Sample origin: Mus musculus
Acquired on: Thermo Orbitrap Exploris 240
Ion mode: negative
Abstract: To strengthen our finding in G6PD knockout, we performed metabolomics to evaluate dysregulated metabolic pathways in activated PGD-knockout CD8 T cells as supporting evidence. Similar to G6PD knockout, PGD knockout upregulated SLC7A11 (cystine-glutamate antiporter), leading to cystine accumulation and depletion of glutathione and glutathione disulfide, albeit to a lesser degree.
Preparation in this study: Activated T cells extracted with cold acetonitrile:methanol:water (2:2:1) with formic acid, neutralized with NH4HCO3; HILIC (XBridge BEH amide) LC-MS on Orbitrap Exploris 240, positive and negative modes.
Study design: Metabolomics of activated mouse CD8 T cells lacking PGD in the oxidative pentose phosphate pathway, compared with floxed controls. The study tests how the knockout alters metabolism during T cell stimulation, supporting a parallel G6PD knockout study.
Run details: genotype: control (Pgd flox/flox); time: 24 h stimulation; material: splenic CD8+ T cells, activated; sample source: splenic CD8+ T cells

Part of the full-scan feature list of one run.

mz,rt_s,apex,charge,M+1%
283.228,143,1.1e5,-,-
162.940,143,1.0e5,-,-
314.729,143,7.9e4,-,-
368.315,143,7.2e4,-,-
310.733,143,6.6e4,-,-
212.835,143,6.1e5,-,-
289.217,143,6.1e5,1,20
461.399,143,5.2e5,1,36
398.362,143,5.0e5,1,23
359.545,143,4.3e5,-,-
443.246,143,3.5e5,-,-
407.246,143,3.2e5,-,-
384.346,143,3.1e5,-,-
206.155,143,3.0e5,-,-
223.798,143,2.8e5,-,-
205.148,143,2.6e5,-,-
194.082,143,2.3e5,-,-
224.871,143,2.1e5,-,-
261.149,143,2.0e5,-,-
359.221,143,1.9e5,-,-
489.430,143,1.7e5,-,-
395.210,143,1.5e5,-,-
321.243,143,1.4e5,-,-
282.244,143,1.3e5,-,-
197.154,143,1.2e5,-,-
674.128,143,1.1e5,-,-
301.767,143,1.0e5,-,-
293.212,143,9.9e4,-,-
340.284,143,9.8e4,-,-
151.006,143,8.4e4,-,-
290.212,143,8.1e4,-,-
197.852,143,6.7e4,-,-
450.092,144,4.3e5,1,28
370.331,144,4.3e5,1,30
233.191,144,2.8e5,-,-
221.800,144,2.5e5,-,-
263.165,144,2.5e5,-,-
467.213,144,2.4e5,-,-
206.168,144,2.3e5,-,-
600.109,144,2.2e5,1,42
230.155,144,2.0e5,-,-
352.182,144,2.0e5,-,-
750.127,144,1.5e5,1,61
150.009,144,1.4e5,-,-
240.197,144,1.2e5,-,-
303.048,144,9.8e4,-,-
291.197,144,8.7e4,-,-
254.213,144,8.6e4,-,-
359.013,144,8.2e4,-,-
388.095,144,8.0e4,-,-
252.874,144,7.4e4,-,-
248.819,144,5.0e4,-,-
299.259,145,8.4e5,1,21
130.931,145,7.8e5,-,-
373.043,145,7.5e5,1,24
214.833,145,6.1e5,-,-
343.168,145,5.3e5,1,33
363.183,145,4.3e5,-,-
250.892,145,3.7e5,-,-
402.019,145,3.6e5,-,-
247.170,145,3.2e5,-,-
521.082,145,3.0e5,1,51
526.090,145,2.8e5,-,-
219.175,145,2.5e5,-,-
216.830,145,2.4e5,-,-
114.020,145,2.3e5,-,-
433.065,145,2.1e5,-,-
88.004,145,1.9e5,-,-
296.296,145,1.7e5,-,-
445.083,145,1.5e5,-,-
241.039,145,1.5e5,-,-
246.804,145,1.4e5,-,-
74.991,145,1.4e5,-,-
361.237,145,1.2e5,-,-
824.145,145,1.1e5,-,-
581.049,145,1.1e5,-,-
234.150,145,1.1e5,-,-
223.872,145,1.1e5,-,-
225.008,145,9.1e4,-,-
363.252,145,8.4e4,-,-
335.107,145,7.5e4,-,-
195.139,145,6.8e4,-,-
327.175,145,6.5e4,-,-
119.035,145,6.5e4,-,-
235.170,145,4.7e4,-,-
176.021,146,7.5e5,2,26
248.894,146,7.5e5,-,-
447.063,146,6.4e5,1,31
438.025,146,6.0e5,-,-
227.693,146,5.7e5,-,-
444.190,146,5.3e5,1,24
328.285,146,4.5e5,1,15
397.152,146,3.8e5,-,-
298.046,146,3.2e5,-,-
335.223,146,3.1e5,-,-
407.227,146,3.0e5,-,-
676.107,146,2.6e5,1,43
329.170,146,2.5e5,-,-
221.874,146,2.3e5,-,-
299.044,146,2.3e5,-,-
295.122,146,2.2e5,-,-
230.122,146,2.2e5,-,-
474.097,146,2.2e5,-,-
376.072,146,2.1e5,-,-
92.021,146,2.1e5,-,-
416.020,146,2.1e5,-,-
255.197,146,1.6e5,-,-
441.215,146,1.5e5,-,-
345.184,146,1.4e5,-,-
250.145,146,1.4e5,-,-
164.084,146,1.3e5,-,-
441.161,146,1.3e5,-,-
93.019,146,1.3e5,-,-
225.796,146,1.3e5,-,-
249.150,146,1.3e5,-,-
300.025,146,1.2e5,-,-
479.373,146,9.5e4,-,-
379.178,146,8.4e4,-,-
317.072,146,8.4e4,-,-
303.181,146,8.3e4,-,-
465.015,146,8.1e4,-,-
162.903,146,7.5e4,-,-
453.999,146,6.8e4,-,-
100.933,146,6.0e4,-,-
641.090,146,5.9e4,-,-
138.020,146,5.5e4,-,-
298.166,147,6.6e5,1,15
251.165,147,6.4e5,1,18
235.134,147,5.0e5,-,-
340.160,147,4.3e5,-,-
297.170,147,3.3e5,-,-
730.186,147,3.1e5,-,-
602.089,147,2.7e5,1,45
667.190,147,2.6e5,-,-
323.171,147,2.3e5,-,-
533.405,147,1.8e5,-,-
149.097,147,1.6e5,-,-
219.138,147,1.4e5,-,-
396.347,147,1.3e5,-,-
342.299,147,1.2e5,-,-
268.264,147,1.2e5,-,-
358.237,147,1.2e5,-,-
244.807,147,9.7e4,-,-
205.175,147,9.5e4,-,-
507.030,147,9.0e4,-,-
301.023,147,8.4e4,-,-
285.243,147,8.0e4,-,-
289.101,147,6.4e4,-,-
359.046,148,6.8e5,1,34
371.064,148,5.4e5,-,-
299.026,148,5.4e5,-,-
361.185,148,4.5e5,-,-
301.166,148,4.0e5,-,-
299.081,148,3.3e5,-,-
178.047,148,2.8e5,-,-
167.144,148,2.7e5,-,-
334.089,148,2.4e5,-,-
452.071,148,2.0e5,-,-
154.063,148,1.9e5,-,-
147.012,148,1.5e5,-,-
357.099,148,1.4e5,-,-
99.009,148,1.4e5,-,-
349.102,148,1.3e5,-,-
373.061,148,1.2e5,-,-
353.062,148,1.0e5,-,-
372.310,148,8.4e4,-,-
386.326,148,7.0e4,-,-
227.129,148,7.0e4,-,-
358.295,148,6.7e4,-,-
263.150,148,6.6e4,-,-
199.134,148,6.1e4,-,-
273.629,148,5.9e4,-,-
279.196,148,5.5e4,-,-
254.140,148,5.2e4,-,-
417.321,149,6.8e5,1,25
237.150,149,6.7e5,1,15
415.305,149,3.5e5,-,-
414.357,149,3.3e5,1,29
528.070,149,2.6e5,1,32
178.815,149,2.1e5,-,-
267.748,149,1.9e5,-,-
325.133,149,1.9e5,-,-
482.174,149,1.7e5,-,-
354.336,149,1.5e5,-,-
176.817,149,1.5e5,-,-
437.290,149,1.5e5,-,-
225.149,149,1.2e5,-,-
307.122,149,1.1e5,-,-
193.087,149,9.6e4,-,-
292.137,149,7.1e4,-,-
388.127,149,5.6e4,-,-
265.130,150,6.6e5,-,-
389.289,150,6.5e5,1,22
232.171,150,6.3e5,1,15
325.151,150,1.8e5,-,-
236.075,150,1.8e5,-,-
191.108,150,1.6e5,-,-
216.106,150,1.2e5,-,-
209.154,150,1.2e5,-,-
177.092,150,8.8e4,-,-
255.225,150,8.0e4,-,-
241.802,150,6.3e4,-,-
163.076,150,5.0e4,-,-
291.793,150,4.8e4,-,-
221.104,151,7.7e5,-,-
289.087,151,3.9e5,1,18
115.040,151,3.4e5,-,-
311.698,151,1.9e5,-,-
313.696,151,1.8e5,-,-
281.176,151,1.7e5,-,-
178.844,151,1.7e5,-,-
281.124,151,1.5e5,-,-
163.896,151,1.4e5,-,-
334.226,151,1.4e5,2,36
161.100,151,1.1e5,-,-
311.223,151,7.9e4,-,-
141.914,151,7.3e4,-,-
256.784,152,8.1e5,-,-
180.842,152,1.6e5,-,-
262.778,152,1.3e5,-,-
165.894,152,1.2e5,-,-
324.432,152,9.2e4,-,-
487.150,152,6.7e4,-,-
378.052,152,6.6e4,-,-
460.185,152,5.7e4,-,-
169.844,152,3.6e4,-,-
413.196,153,3.1e5,1,26
349.712,153,2.4e5,-,-
402.627,153,1.9e5,-,-
353.180,153,1.9e5,-,-
345.715,153,1.2e5,-,-
404.625,153,1.1e5,-,-
365.116,153,7.8e4,-,-
143.912,153,6.9e4,-,-
356.155,153,5.8e4,-,-
514.018,153,5.6e4,-,-
324.774,153,5.1e4,-,-
298.275,153,4.3e4,-,-
433.011,153,4.2e4,-,-
406.623,153,4.0e4,-,-
170.853,153,3.8e4,-,-
298.796,153,3.8e4,-,-
283.254,153,3.8e4,-,-
205.861,153,3.7e4,-,-
294.800,154,6.3e5,-,-
279.124,154,5.7e5,1,13
158.061,154,5.1e5,1,7
292.802,154,4.3e5,-,-
347.713,154,3.0e5,-,-
296.798,154,2.5e5,-,-
145.051,154,2.4e5,-,-
240.875,154,1.4e5,-,-
219.103,154,1.4e5,-,-
128.072,154,1.2e5,-,-
351.710,154,7.6e4,-,-
226.145,154,7.2e4,-,-
327.810,154,6.8e4,-,-
278.176,154,6.3e4,-,-
192.889,154,6.2e4,-,-
294.161,154,5.8e4,-,-
325.812,154,5.7e4,-,-
285.171,154,5.5e4,-,-
327.218,154,4.8e4,-,-
257.212,154,4.6e4,-,-
418.138,155,3.6e5,1,16
454.051,155,2.9e5,1,24
221.118,155,2.8e5,-,-
400.629,155,1.6e5,-,-
202.091,155,1.5e5,-,-
155.071,155,1.4e5,-,-
445.186,155,1.3e5,-,-
407.632,155,1.3e5,2,43
223.098,155,8.7e4,-,-
195.102,155,7.3e4,-,-
438.645,155,6.3e4,-,-
194.887,155,5.4e4,-,-
162.056,155,4.8e4,-,-
398.631,155,4.6e4,-,-
381.733,155,4.5e4,-,-
270.244,155,3.8e4,-,-
219.864,156,3.8e5,-,-
445.199,156,1.1e5,-,-
383.731,156,7.7e4,-,-
448.173,156,7.6e4,-,-
491.560,156,7.1e4,-,-
223.860,156,6.1e4,-,-
493.559,156,5.3e4,-,-
169.087,156,3.8e4,-,-
267.160,157,3.4e5,1,13
385.177,157,6.9e4,-,-
243.196,157,6.3e4,-,-
436.647,157,5.8e4,-,-
385.729,157,4.7e4,-,-
489.562,157,4.4e4,-,-
301.006,157,4.4e4,-,-
143.108,158,6.4e5,1,6
225.062,158,6.1e5,-,-
311.135,158,1.7e5,-,-
287.750,158,1.4e5,-,-
213.150,158,6.2e4,-,-
282.755,158,6.2e4,-,-
226.062,158,4.3e4,-,-
278.001,158,4.3e4,-,-
149.010,159,8.4e5,-,-
166.041,159,5.0e5,-,-
222.765,159,4.4e5,-,-
303.681,159,3.7e5,-,-
301.683,159,2.8e5,-,-
267.822,159,1.8e5,-,-
305.679,159,1.7e5,-,-
284.753,159,1.5e5,-,-
265.824,159,1.2e5,-,-
289.102,159,1.2e5,-,-
286.751,159,1.0e5,-,-
299.685,159,6.8e4,-,-
252.114,159,6.3e4,-,-
313.239,159,5.9e4,-,-
205.834,159,5.9e4,-,-
150.009,159,5.8e4,-,-
269.820,159,5.2e4,-,-
181.050,159,4.0e4,-,-
151.006,159,3.7e4,-,-
224.763,161,3.2e5,-,-
285.752,161,1.6e5,-,-
220.767,161,1.5e5,-,-
235.954,161,1.5e5,-,-
254.882,161,1.4e5,-,-
144.046,161,1.4e5,-,-
252.884,161,1.2e5,-,-
289.748,161,8.1e4,-,-
315.254,161,6.3e4,-,-
418.068,161,5.1e4,-,-
135.045,162,2.7e5,-,-
208.105,162,2.0e5,-,-
188.075,162,1.7e5,-,-
241.039,162,1.4e5,-,-
209.103,162,1.3e5,-,-
88.040,162,7.9e4,-,-
283.754,162,7.0e4,-,-
403.324,162,6.6e4,-,-
489.213,162,6.3e4,-,-
377.232,162,6.3e4,-,-
302.683,162,5.8e4,-,-
336.899,162,5.8e4,-,-
154.947,162,5.3e4,-,-
453.168,162,4.9e4,-,-
439.999,162,4.7e4,-,-
323.107,162,4.5e4,-,-
272.883,162,4.4e4,-,-
121.032,162,4.1e4,-,-
530.092,162,4.0e4,-,-
225.113,162,4.0e4,-,-
358.991,162,3.9e4,-,-
377.002,162,3.9e4,-,-
137.025,162,3.9e4,-,-
417.903,162,3.8e4,-,-
313.931,162,3.8e4,-,-
332.860,162,3.7e4,-,-
419.352,162,3.6e4,-,-
76.970,163,5.2e5,-,-
208.109,163,3.5e5,-,-
641.212,163,3.4e5,1,31
194.869,163,2.3e5,-,-
196.867,163,2.2e5,-,-
429.191,163,9.4e4,-,-
249.023,163,8.6e4,-,-
304.681,163,8.6e4,-,-
306.679,163,6.0e4,-,-
349.103,163,5.4e4,-,-
339.198,163,4.3e4,-,-
198.865,163,4.2e4,-,-
370.125,163,4.0e4,-,-
299.027,164,4.2e5,-,-
380.031,164,2.3e5,1,17
321.100,164,1.4e5,2,35
181.087,164,1.1e5,-,-
392.088,164,8.9e4,-,-
300.026,164,7.7e4,-,-
432.311,164,7.6e4,-,-
563.234,164,7.4e4,-,-
329.650,164,6.1e4,-,-
301.024,164,4.9e4,-,-
481.077,164,3.7e4,-,-
129.092,165,2.7e5,-,-
283.093,165,6.7e4,-,-
333.593,166,6.1e5,-,-
201.067,166,4.8e4,-,-
296.082,166,4.6e4,-,-
78.919,166,8.4e5,-,-
80.917,166,8.3e5,-,-
387.037,166,8.0e5,1,12
667.191,166,4.6e5,1,36
329.094,166,1.7e5,-,-
204.067,166,1.3e5,-,-
334.090,166,1.1e5,2,59
351.032,166,1.0e5,-,-
445.186,166,8.5e4,1,27
474.134,166,8.0e4,-,-
76.779,166,5.5e4,-,-
249.782,166,5.4e4,-,-
